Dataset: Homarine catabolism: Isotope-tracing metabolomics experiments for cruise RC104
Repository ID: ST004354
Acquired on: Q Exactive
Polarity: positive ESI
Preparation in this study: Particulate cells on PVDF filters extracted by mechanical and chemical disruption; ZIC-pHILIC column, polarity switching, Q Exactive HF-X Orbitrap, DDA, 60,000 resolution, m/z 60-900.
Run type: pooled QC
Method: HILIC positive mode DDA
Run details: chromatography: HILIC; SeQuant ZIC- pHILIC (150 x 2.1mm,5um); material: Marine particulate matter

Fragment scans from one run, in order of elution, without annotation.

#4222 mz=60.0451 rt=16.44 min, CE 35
60.0451/999, 60.0582/289, 60.0645/882

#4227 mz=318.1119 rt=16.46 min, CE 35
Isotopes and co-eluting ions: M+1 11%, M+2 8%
128.0560/31, 146.0665/30, 201.0069/67
204.2130/21, 219.0174/96, 230.0330/142
248.0437/429, 254.0330/258, 268.0488/105
270.0642/196, 272.0438/119, 272.0805/138
277.0862/27, 286.0600/50, 288.0747/143
289.9244/45, 290.0905/753, 293.0801/26
294.9281/60, 295.0959/694, 301.9783/22
313.1065/999, 318.1122/175

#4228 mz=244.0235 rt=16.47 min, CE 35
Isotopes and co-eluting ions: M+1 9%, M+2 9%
72.9405/41, 72.9658/38, 100.0248/358
118.0351/228, 121.9863/34, 146.1092/37
179.9813/391, 179.9900/56, 197.9921/999
202.9974/178, 214.9561/62, 215.9565/236
215.9666/51, 215.9957/75, 220.9632/56
221.0085/201, 224.2414/37, 226.1794/85
233.9669/257, 238.9340/81, 238.9462/86
238.9720/209

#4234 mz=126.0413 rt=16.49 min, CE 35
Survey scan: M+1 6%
69.9823/98, 83.0154/74, 84.0118/93
85.0513/144, 101.0252/610, 102.0223/999
103.0256/873, 118.0354/119, 119.0356/466
120.0144/98, 120.0327/615, 121.0151/770
121.0359/522

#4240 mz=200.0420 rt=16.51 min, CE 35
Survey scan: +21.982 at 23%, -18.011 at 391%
57.0706/72, 69.9551/66, 73.0305/74
73.0330/72, 127.0328/66, 132.9660/110
134.9632/73, 134.9987/156, 136.0001/644
139.0064/85, 150.9760/269, 152.9738/174
153.0093/137, 154.0102/564, 156.0775/67
158.9782/82, 159.0157/570, 176.0250/97
177.0263/999, 193.9910/69, 194.9246/90
194.9866/606, 200.0435/74

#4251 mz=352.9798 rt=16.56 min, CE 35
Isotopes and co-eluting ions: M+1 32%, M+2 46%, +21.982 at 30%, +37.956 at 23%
99.8789/91, 105.0096/91, 113.9735/99
114.8877/97, 192.9893/999, 211.0005/482
215.9715/100, 216.0053/689, 220.8983/317
224.1654/109, 234.0161/653, 237.2405/94
239.0213/209, 257.7555/110, 271.6971/123
326.8860/109, 343.7934/110

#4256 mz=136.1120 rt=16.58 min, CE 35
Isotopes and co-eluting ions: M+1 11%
121.0886/20, 136.1120/999

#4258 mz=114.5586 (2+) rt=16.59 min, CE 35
55.0550/93, 56.9657/71, 57.3741/66
68.0500/77, 69.0705/193, 70.0659/570
71.0692/74, 72.0815/999, 73.7225/70
79.0548/275, 91.3744/74, 96.0811/215
97.0766/89, 97.0844/123, 112.1908/66
124.2553/70, 126.7460/64, 132.9660/287
134.3395/66, 150.9765/597, 157.7633/64
168.9872/218, 173.9928/73, 192.0535/75
192.7917/80, 195.4855/71, 214.1694/65
220.2202/161

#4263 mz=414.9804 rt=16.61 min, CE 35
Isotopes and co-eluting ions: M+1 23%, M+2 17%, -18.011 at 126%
71.9829/156, 106.1113/199, 119.0857/710
158.9526/197, 159.0213/252, 210.8528/177
242.9812/169, 251.9806/999, 256.9854/240
274.9601/311, 274.9966/273, 277.9896/221
344.8871/191

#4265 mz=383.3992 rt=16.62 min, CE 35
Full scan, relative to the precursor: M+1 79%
88.1242/278, 193.1336/436, 218.7812/999
248.9468/584, 266.9570/744, 267.7701/292
279.9071/318, 282.1689/341, 282.9342/400
289.9273/324, 307.9389/349, 308.8256/270
308.9342/650, 309.2900/302, 321.9015/279
352.9208/260

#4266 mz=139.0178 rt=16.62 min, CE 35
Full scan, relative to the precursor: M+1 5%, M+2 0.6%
55.8961/110, 56.9656/999, 62.9990/105
97.9915/129, 106.9609/111, 116.0020/159
126.8953/120, 134.0127/225

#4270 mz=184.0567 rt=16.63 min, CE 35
60.9514/36, 72.9438/31, 72.9658/32
86.0971/78, 100.0248/32, 117.0512/243
118.0352/147, 119.9879/159, 124.9999/34
135.0616/223, 135.9998/40, 136.0397/41
136.0453/227, 136.9963/267, 137.9976/940
143.0041/40, 143.0304/100, 143.0488/35
154.0110/48, 155.0068/362, 156.0079/999
160.0126/74, 161.0135/356, 161.0409/362
161.0591/66, 178.0232/82, 179.0240/455
179.0512/181

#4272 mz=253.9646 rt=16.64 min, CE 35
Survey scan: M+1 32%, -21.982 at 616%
56.0520/45, 93.1316/48, 212.9380/983
226.9497/65, 230.9484/999, 248.9466/667
253.9644/102

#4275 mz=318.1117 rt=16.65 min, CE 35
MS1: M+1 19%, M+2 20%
73.0976/20, 128.0558/31, 146.0665/23
201.0071/66, 219.0175/77, 230.0332/117
248.0438/497, 254.0330/247, 268.0482/73
270.0643/170, 272.0439/166, 272.0800/171
286.0595/55, 288.0746/195, 289.9248/51
290.0904/767, 293.0808/27, 294.8916/30
294.9284/49, 295.0959/710, 313.1064/999
318.1121/112

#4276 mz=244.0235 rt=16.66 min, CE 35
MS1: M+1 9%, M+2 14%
71.0138/43, 100.0249/358, 118.0351/342
131.0850/58, 177.0261/51, 179.9812/387
195.1023/41, 196.8173/45, 197.9921/999
202.9973/176, 214.9558/46, 215.9563/222
215.9957/62, 221.0083/209, 226.1800/96
232.9662/89, 233.9668/262, 238.9340/101
238.9460/56, 238.9719/218

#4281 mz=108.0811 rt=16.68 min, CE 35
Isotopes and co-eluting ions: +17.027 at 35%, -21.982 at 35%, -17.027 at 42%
75.8809/28, 79.1148/21, 108.0811/999

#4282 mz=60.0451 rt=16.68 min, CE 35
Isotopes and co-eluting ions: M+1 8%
60.0452/999, 60.0582/265, 60.0645/758

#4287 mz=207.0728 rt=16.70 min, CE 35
72.0078/137, 72.9872/137, 72.9897/163
96.8774/140, 100.0249/214, 118.0349/166
120.0146/195, 120.9318/143, 140.0762/138
140.9905/145, 143.0301/999, 161.0409/232
176.9490/143, 183.1549/155, 191.8856/136
198.9717/163, 204.0988/176

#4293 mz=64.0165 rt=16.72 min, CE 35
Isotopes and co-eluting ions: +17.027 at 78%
53.0484/747, 54.8062/800, 55.1255/987
55.8858/847, 64.0190/999

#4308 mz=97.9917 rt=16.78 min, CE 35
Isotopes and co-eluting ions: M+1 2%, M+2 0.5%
56.9656/999

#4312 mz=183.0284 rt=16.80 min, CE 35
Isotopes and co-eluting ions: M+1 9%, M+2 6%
118.9863/40, 134.9991/27, 135.9999/37
136.9964/805, 153.0096/30, 154.0104/36
155.0069/999, 160.0123/321, 178.0228/469
183.0281/32

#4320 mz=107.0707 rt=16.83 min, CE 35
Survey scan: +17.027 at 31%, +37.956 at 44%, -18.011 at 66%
54.9157/628, 57.9799/708, 62.0708/668
73.0394/682, 78.0094/724, 89.0795/999

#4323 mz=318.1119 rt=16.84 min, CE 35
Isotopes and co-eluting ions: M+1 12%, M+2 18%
128.0559/33, 146.0664/27, 201.0068/63
216.0179/21, 219.0173/101, 220.1380/34
230.0331/124, 236.0226/22, 248.0437/433
254.0331/259, 268.0489/81, 270.0646/203
272.0439/138, 272.0798/157, 277.0861/22
286.0595/65, 288.0747/180, 289.9250/32
290.0905/699, 293.0803/32, 294.9277/23
295.0959/713, 313.1065/999, 318.1124/130

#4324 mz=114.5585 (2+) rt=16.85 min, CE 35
55.0549/96, 56.9656/64, 58.0661/76
61.5477/54, 61.9461/59, 67.1709/57
69.0705/193, 69.9803/53, 70.0658/380
71.9271/57, 72.0815/999, 72.9617/68
73.0085/55, 76.1140/55, 79.0548/237
96.0812/241, 97.0653/105, 97.0846/78
98.0969/99, 100.7950/57, 106.5716/53
124.2218/60, 132.9659/215, 150.9764/490
168.9872/143, 173.9929/57, 207.7929/60
215.7610/492

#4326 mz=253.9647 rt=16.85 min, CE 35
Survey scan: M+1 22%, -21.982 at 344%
126.8400/44, 132.0455/51, 143.0661/45
212.9382/840, 226.9530/62, 230.9487/999
248.0447/50, 248.9468/673, 253.9652/93

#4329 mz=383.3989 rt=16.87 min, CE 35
187.1280/324, 193.1340/442, 226.9499/376
266.9572/999, 282.9347/460, 289.9737/375
290.9254/464, 291.1058/323, 308.9352/628
354.9803/344

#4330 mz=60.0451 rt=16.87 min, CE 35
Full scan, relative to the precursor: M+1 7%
60.0452/999, 60.0582/259, 60.0645/756

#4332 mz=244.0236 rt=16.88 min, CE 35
87.0757/50, 100.0249/282, 118.0353/278
131.0393/61, 148.9866/59, 179.9813/366
197.9923/999, 202.9970/156, 215.9561/170
215.9960/75, 220.9640/62, 221.0082/135
225.2577/66, 226.1797/55, 226.9379/65
233.9673/249, 238.9454/100, 238.9725/246

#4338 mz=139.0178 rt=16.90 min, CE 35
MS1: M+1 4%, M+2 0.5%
51.0690/61, 56.9656/999, 84.8999/70
96.8754/69, 97.9918/163, 116.0022/172
134.0125/159

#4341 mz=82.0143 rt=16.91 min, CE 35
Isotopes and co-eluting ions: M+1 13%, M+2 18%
56.9654/40, 58.9984/26, 62.0244/36
71.0298/999, 77.0090/83, 80.0350/216
82.0144/56

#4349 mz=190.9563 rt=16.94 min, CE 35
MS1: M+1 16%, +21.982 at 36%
108.9045/89, 116.0712/52, 173.0964/78
190.9565/999

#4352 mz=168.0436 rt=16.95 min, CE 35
84.0119/48, 100.0247/35, 102.0224/778
104.0017/29, 118.0353/23, 120.0327/693
122.0119/317, 125.0382/64, 127.0175/25
140.0041/43, 140.0223/147, 143.0486/56
145.0278/999, 163.0205/96, 163.0383/370
168.0436/124

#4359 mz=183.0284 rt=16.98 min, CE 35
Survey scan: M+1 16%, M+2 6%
118.9861/34, 134.9990/22, 135.9999/46
136.9964/806, 153.0095/28, 154.0103/46
155.0069/999, 160.0123/287, 178.0229/480
183.0282/35

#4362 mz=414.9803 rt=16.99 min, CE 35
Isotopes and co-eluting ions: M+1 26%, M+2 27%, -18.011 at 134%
67.0642/172, 119.0858/999, 233.9703/263
251.9807/785, 274.9961/347, 292.9584/285
310.1736/208, 321.2369/236, 344.8849/253

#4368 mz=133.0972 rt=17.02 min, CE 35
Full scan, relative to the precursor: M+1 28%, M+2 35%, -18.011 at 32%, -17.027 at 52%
67.9154/274, 69.9537/280, 70.0657/999
72.0814/681, 116.0712/363

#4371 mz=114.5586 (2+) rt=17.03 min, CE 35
65.6259/52, 69.0705/196, 70.0658/232
72.0815/999, 72.9812/61, 73.0309/59
74.4359/63, 78.3099/53, 78.9649/65
79.0549/267, 96.0812/211, 97.0652/87
97.0843/98, 98.0968/91, 132.9660/240
141.0784/57, 141.9548/61, 147.4255/57
148.6206/53, 150.9764/622, 168.9871/196
169.5483/57, 184.2677/62, 199.6794/52
204.3262/60, 216.0514/109, 216.0636/415
219.1569/55

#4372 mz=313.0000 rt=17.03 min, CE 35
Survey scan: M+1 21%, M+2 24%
72.9647/88, 87.0699/87, 91.0547/999
98.9158/92, 118.8811/114, 134.9990/400
138.1350/95, 149.0235/357, 153.0094/303
158.0148/523, 169.8430/111, 176.0255/799
181.0310/187, 199.0413/209, 215.9869/820
272.0503/99, 289.9252/183, 289.9412/229
304.9164/224, 307.9383/291

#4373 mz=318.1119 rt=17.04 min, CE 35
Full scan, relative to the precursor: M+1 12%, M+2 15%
70.0657/21, 128.0557/34, 146.0662/24
201.0069/54, 219.0170/95, 219.1290/21
219.1411/34, 230.0333/96, 234.0285/20
248.0438/415, 254.0331/219, 268.0485/84
270.0642/160, 271.0611/21, 272.0437/133
272.0801/136, 277.0865/36, 286.0603/39
288.0749/168, 289.9245/25, 290.0905/713
295.0960/650, 313.1065/999, 318.1117/109

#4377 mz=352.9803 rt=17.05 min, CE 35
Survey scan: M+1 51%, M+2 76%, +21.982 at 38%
67.0709/107, 67.0913/112, 69.9134/96
72.9147/99, 72.9354/111, 83.0996/106
153.8663/103, 192.9893/999, 211.0000/875
216.0051/628, 221.0739/165, 221.0854/205
225.2486/103, 234.0159/574, 239.0215/298
326.8858/160, 339.2586/96

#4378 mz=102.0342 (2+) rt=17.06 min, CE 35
56.9656/338, 57.0708/39, 58.0659/98
59.3618/35, 60.9585/999, 61.3854/37
61.8000/41, 63.5209/42, 66.0495/46
66.8527/45, 67.5106/198, 72.6515/39
74.0607/283, 74.0972/127, 76.5158/79
79.0185/504, 88.0237/339, 89.0914/40
90.5264/49, 97.0082/374, 99.5317/89
120.0241/128, 120.0328/76, 126.8413/41
129.8238/42, 147.5560/44, 158.4426/56
173.1908/43

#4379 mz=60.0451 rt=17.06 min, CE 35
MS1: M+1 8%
60.0452/999, 60.0582/239, 60.0645/674

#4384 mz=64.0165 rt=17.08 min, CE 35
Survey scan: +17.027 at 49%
51.3814/725, 56.3095/999, 59.0196/802
61.7014/744, 62.1188/769

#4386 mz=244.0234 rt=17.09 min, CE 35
61.9981/70, 70.0346/95, 100.0248/371
118.0349/193, 179.9812/363, 179.9894/75
186.1932/71, 197.9920/999, 202.9971/190
213.9981/77, 215.9562/195, 215.9964/100
221.0074/208, 226.1800/156, 233.9670/190
238.9338/133, 238.9460/115, 238.9722/263
239.0143/79

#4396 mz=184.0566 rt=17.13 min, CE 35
71.0350/27, 73.0206/27, 86.0968/45
100.0246/50, 111.0664/33, 117.0511/209
118.0352/182, 119.9878/145, 120.0142/28
135.0614/203, 136.0454/151, 136.9964/327
137.9973/999, 141.0507/32, 143.0036/32
143.0299/119, 143.0481/32, 154.0098/51
155.0068/359, 156.0077/938, 160.0125/88
161.0133/335, 161.0406/345, 177.0262/46
178.0230/111, 179.0237/435, 179.0512/108
184.0564/31

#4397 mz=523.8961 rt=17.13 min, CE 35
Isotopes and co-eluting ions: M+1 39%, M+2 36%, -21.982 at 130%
69.9892/235, 73.0130/270, 73.0221/269
96.0918/216, 204.2537/252, 217.1833/999
250.2041/228, 272.9612/957, 410.2165/229

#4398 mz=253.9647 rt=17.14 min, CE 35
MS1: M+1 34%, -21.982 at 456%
60.0288/45, 100.9604/41, 114.0069/43
178.1873/54, 189.8512/40, 193.1379/42
208.8294/50, 212.9384/850, 215.0029/43
230.9489/999, 239.9419/49, 248.9470/585
253.9648/104

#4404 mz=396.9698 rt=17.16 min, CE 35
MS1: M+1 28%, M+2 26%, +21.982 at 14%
60.0021/261, 73.0969/236, 88.9543/219
158.8694/245, 192.9892/965, 209.2251/226
210.9999/812, 216.0054/999, 226.9432/288
234.0163/391, 248.7512/228, 274.9585/288
370.8965/330, 384.3334/246

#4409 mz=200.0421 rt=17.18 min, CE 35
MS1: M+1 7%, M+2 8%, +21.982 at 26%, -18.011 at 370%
72.9640/97, 88.0710/87, 132.9662/124
134.9993/208, 135.9915/89, 135.9998/626
148.1328/86, 150.9765/357, 152.9741/156
153.0095/139, 154.0105/677, 158.0155/102
159.0158/713, 176.0256/109, 176.9812/120
177.0265/999, 194.9250/133, 194.9869/919
200.0421/160

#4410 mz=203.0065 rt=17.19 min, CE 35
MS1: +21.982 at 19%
59.9974/32, 67.0780/26, 82.0144/79
100.0248/673, 118.0351/545, 123.0402/39
128.9538/42, 156.9748/253, 161.0961/137
161.9800/31, 174.9775/48, 174.9852/297
179.9812/503, 179.9906/848, 184.0739/28
197.9917/999, 198.0015/510, 203.0070/113

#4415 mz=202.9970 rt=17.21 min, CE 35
50.0248/30, 70.0538/27, 74.0948/29
82.0142/80, 100.0248/817, 118.0352/489
123.0406/55, 128.9536/67, 155.0069/30
156.9746/273, 161.0963/173, 174.9853/371
179.9811/539, 179.9906/918, 197.9317/31
197.9916/999, 198.0014/633, 199.0381/34
202.9974/75

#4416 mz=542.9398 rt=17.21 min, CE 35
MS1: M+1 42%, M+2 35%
62.0143/279, 120.9296/315, 123.0777/289
198.0198/307, 216.1443/335, 250.9802/596
291.9608/999, 294.9561/410, 300.1614/330
325.8625/335
